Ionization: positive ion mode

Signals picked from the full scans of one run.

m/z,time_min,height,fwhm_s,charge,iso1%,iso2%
555.566,17.17,3.8e1,7,-,-,-
561.523,17.17,3.2e1,5,-,-,-
399.320,17.17,3.2e1,6,-,-,-
714.698,17.17,2.9e1,4,-,-,-
511.507,17.17,2.4e1,6,-,-,-
507.470,17.17,2.1e1,9,-,-,-
540.548,17.17,8.5e1,11,-,-,-
610.633,17.17,7.8e1,4,-,-,-
644.612,17.17,7.6e1,17,-,-,-
413.275,17.17,6.5e1,7,-,-,-
674.667,17.17,5.9e1,3,-,-,-
577.547,17.17,5.5e1,5,-,-,-
586.537,17.17,5.2e1,10,-,-,-
651.663,17.17,4.4e1,5,-,-,-
539.530,17.17,4.2e1,6,-,-,-
603.572,17.17,4.0e1,13,-,-,-
551.545,17.17,3.9e1,4,-,-,-
670.629,17.17,3.8e1,7,-,-,-
498.504,17.17,3.4e1,5,-,-,-
707.487,17.17,2.1e1,3,-,-,-
590.574,17.18,9.6e1,5,-,-,-
568.581,17.18,8.3e1,43,-,-,-
508.489,17.18,5.4e1,18,-,-,-
447.906,17.18,2.1e1,4,-,-,-
646.626,17.19,9.0e1,28,-,-,-
630.597,17.19,8.1e1,10,-,-,-
546.503,17.19,5.3e1,15,-,-,-
443.336,17.19,4.4e1,12,-,-,-
693.715,17.19,2.0e1,6,-,-,-
576.548,17.20,9.0e1,4,-,-,-
624.633,17.20,7.2e1,4,-,-,-
574.532,17.20,7.2e1,11,1,42,-
526.538,17.20,6.1e1,3,-,-,-
634.884,17.20,4.9e1,7,-,-,-
603.563,17.20,4.0e1,4,-,-,-
542.556,17.20,3.2e1,5,-,-,-
653.669,17.20,2.4e1,5,-,-,-
503.435,17.20,2.2e1,6,-,-,-
519.456,17.20,2.1e1,3,-,-,-
516.465,17.20,1.9e1,4,-,-,-
648.644,17.21,8.2e1,14,-,-,-
610.623,17.21,7.3e1,4,-,-,-
593.581,17.21,6.3e1,9,-,-,-
498.908,17.21,6.0e1,5,-,-,-
531.396,17.21,5.7e1,5,-,-,-
560.512,17.21,5.1e1,3,-,-,-
633.634,17.21,3.9e1,5,-,-,-
537.518,17.21,3.4e1,5,-,-,-
639.663,17.21,3.4e1,4,-,-,-
523.503,17.21,3.3e1,6,-,-,-
103.958,17.21,3.1e1,28,-,-,-
598.626,17.21,2.6e1,4,-,-,-
521.493,17.21,2.5e1,5,-,-,-
522.507,17.22,5.9e1,8,-,-,-
600.549,17.22,4.9e1,6,-,-,-
647.631,17.22,3.9e1,3,-,-,-
478.440,17.22,2.8e1,13,-,-,-
587.538,17.22,2.7e1,5,-,-,-
484.494,17.22,2.6e1,4,-,-,-
938.784,17.22,2.3e1,6,-,-,-
566.889,17.23,7.4e1,10,-,-,-
563.538,17.23,4.9e1,6,-,-,-
551.529,17.23,4.4e1,5,-,-,-
688.437,17.23,3.0e1,3,-,-,-
530.473,17.23,2.5e1,2,-,-,-
632.608,17.23,8.0e1,3,-,-,-
560.518,17.23,6.5e1,9,-,-,-
1083.770,17.23,5.3e1,5,-,-,-
671.639,17.23,2.7e1,11,-,-,-
742.497,17.24,8.4e1,6,-,-,-
660.637,17.24,6.5e1,3,-,-,-
422.346,17.24,5.7e1,8,-,-,-
680.480,17.24,5.4e1,5,1,64,-
567.562,17.24,4.6e1,7,-,-,-
665.473,17.24,3.7e1,4,-,-,-
494.468,17.24,3.7e1,9,-,-,-
570.473,17.24,3.5e1,4,-,-,-
722.518,17.24,2.7e1,4,-,-,-
596.605,17.25,9.4e1,4,-,-,-
562.534,17.25,8.0e1,23,-,-,-
265.963,17.25,6.6e1,4,-,-,-
621.614,17.25,6.6e1,14,-,-,-
537.907,17.25,2.8e1,6,-,-,-
701.421,17.26,9.0e1,8,-,-,-
362.932,17.26,7.3e1,25,-,-,-
1347.887,17.26,5.5e1,4,1,71,-
628.577,17.26,5.4e1,4,-,-,-
583.590,17.26,4.2e1,4,-,-,-
675.656,17.26,3.5e1,10,-,-,-
541.565,17.26,2.8e1,5,-,-,-
736.551,17.26,2.6e1,3,-,-,-
548.522,17.27,7.8e1,9,-,-,-
510.504,17.27,6.7e1,10,-,-,-
630.605,17.27,6.5e1,4,-,-,-
702.876,17.27,5.9e1,3,-,-,-
581.587,17.27,5.8e1,11,-,-,-
611.625,17.27,4.0e1,4,-,-,-
615.553,17.27,3.5e1,4,-,-,-
1084.775,17.27,3.1e1,4,-,-,-
490.437,17.27,2.3e1,5,-,-,-
385.296,17.27,2.2e1,4,-,-,-
536.522,17.28,7.5e1,20,-,-,-
588.553,17.28,5.5e1,4,-,-,-
635.627,17.28,4.5e1,2,-,-,-
838.829,17.28,3.3e1,4,-,-,-
691.687,17.28,2.9e1,8,-,-,-
590.565,17.28,9.5e1,23,-,-,-
605.583,17.28,5.2e1,13,-,-,-
838.853,17.28,4.8e1,4,-,-,-
642.595,17.28,4.4e1,6,-,-,-
469.929,17.28,3.8e1,5,-,-,-
696.498,17.28,2.2e1,5,-,-,-
853.461,17.28,2.0e1,5,-,-,-
687.452,17.29,9.3e1,4,-,-,-
406.332,17.29,3.9e1,8,-,-,-
547.494,17.29,3.2e1,8,-,-,-
555.578,17.29,3.1e1,5,-,-,-
587.546,17.29,3.0e1,4,-,-,-
484.483,17.29,2.7e1,11,-,-,-
657.610,17.29,2.5e1,3,-,-,-
662.649,17.30,6.1e1,3,-,-,-
607.609,17.30,5.7e1,4,-,-,-
658.624,17.30,5.6e1,9,-,-,-
443.339,17.30,4.3e1,6,-,-,-
575.410,17.30,4.0e1,5,-,-,-
684.646,17.30,3.2e1,7,-,-,-
535.508,17.30,2.9e1,6,-,-,-
513.517,17.30,2.8e1,3,-,-,-
584.486,17.30,2.3e1,6,-,-,-
534.498,17.31,5.8e1,5,-,-,-
399.320,17.31,4.7e1,6,-,-,-
406.340,17.31,3.0e1,5,-,-,-
605.899,17.31,2.8e1,15,-,-,-
696.633,17.31,2.1e1,3,-,-,-
576.553,17.32,8.9e1,6,-,-,-
602.562,17.32,6.8e1,11,-,-,-
702.866,17.32,5.9e1,26,-,-,-
560.529,17.32,5.4e1,10,-,-,-
633.621,17.32,4.7e1,5,-,-,-
504.460,17.32,2.3e1,11,-,-,-
636.651,17.33,8.7e1,7,-,-,-
576.545,17.33,7.9e1,4,-,-,-
562.539,17.33,7.1e1,7,-,-,-
690.693,17.33,5.5e1,8,-,-,-
1083.785,17.33,3.3e1,4,-,-,-
538.534,17.34,9.5e1,10,-,-,-
565.560,17.34,5.9e1,5,-,-,-
482.474,17.34,3.4e1,2,-,-,-
662.658,17.34,7.0e1,5,-,-,-
522.501,17.34,6.5e1,11,-,-,-
644.622,17.34,6.1e1,6,-,-,-
686.663,17.34,5.5e1,4,-,-,-
541.554,17.34,3.8e1,4,-,-,-
532.500,17.34,3.5e1,11,-,-,-
673.632,17.34,2.9e1,7,-,-,-
469.398,17.34,2.1e1,3,-,-,-
634.631,17.35,9.1e1,7,-,-,-
536.520,17.35,7.9e1,18,-,-,-
609.618,17.35,5.8e1,13,-,-,-
546.496,17.35,4.8e1,4,-,-,-
838.836,17.35,4.1e1,5,-,-,-
520.481,17.35,3.8e1,3,-,-,-
639.666,17.35,2.9e1,7,-,-,-
629.602,17.35,2.2e1,4,-,-,-
378.326,17.35,2.1e1,5,-,-,-
468.461,17.35,2.0e1,3,-,-,-
627.546,17.35,1.9e1,3,-,-,-
775.544,17.36,4.5e1,4,-,-,-
647.633,17.36,4.2e1,5,-,-,-
480.462,17.36,3.0e1,4,-,-,-
689.158,17.37,9.6e1,5,1,71,-
632.614,17.37,9.5e1,10,-,-,-
540.543,17.37,6.7e1,4,-,-,-
588.550,17.37,6.5e1,10,-,-,-
691.166,17.37,5.2e1,4,1,47,-
399.318,17.37,4.7e1,8,-,-,-
563.537,17.37,4.3e1,6,-,-,-
702.685,17.37,3.9e1,11,-,-,-
575.427,17.37,3.5e1,6,-,-,-
706.158,17.37,2.2e1,4,-,-,-
689.170,17.38,8.6e1,6,-,-,-
623.636,17.38,6.3e1,7,-,-,-
959.570,17.38,4.3e1,5,-,-,-
603.567,17.38,4.3e1,8,-,-,-
741.866,17.38,2.7e1,14,-,-,-
355.282,17.38,2.3e1,4,-,-,-
705.138,17.39,5.0e1,5,-,-,-
157.085,17.39,4.6e1,9,-,-,-
649.652,17.39,4.4e1,7,-,-,-
651.671,17.39,3.8e1,6,-,-,-
712.242,17.39,3.1e1,5,-,-,-
544.482,17.39,3.0e1,5,-,-,-
691.690,17.39,2.8e1,4,-,-,-
674.655,17.39,6.2e1,15,-,-,-
664.673,17.39,6.1e1,11,-,-,-
635.640,17.39,4.8e1,4,-,-,-
601.545,17.39,3.2e1,5,-,-,-
470.470,17.39,2.0e1,4,-,-,-
653.680,17.39,2.0e1,5,-,-,-
554.567,17.40,8.5e1,29,-,-,-
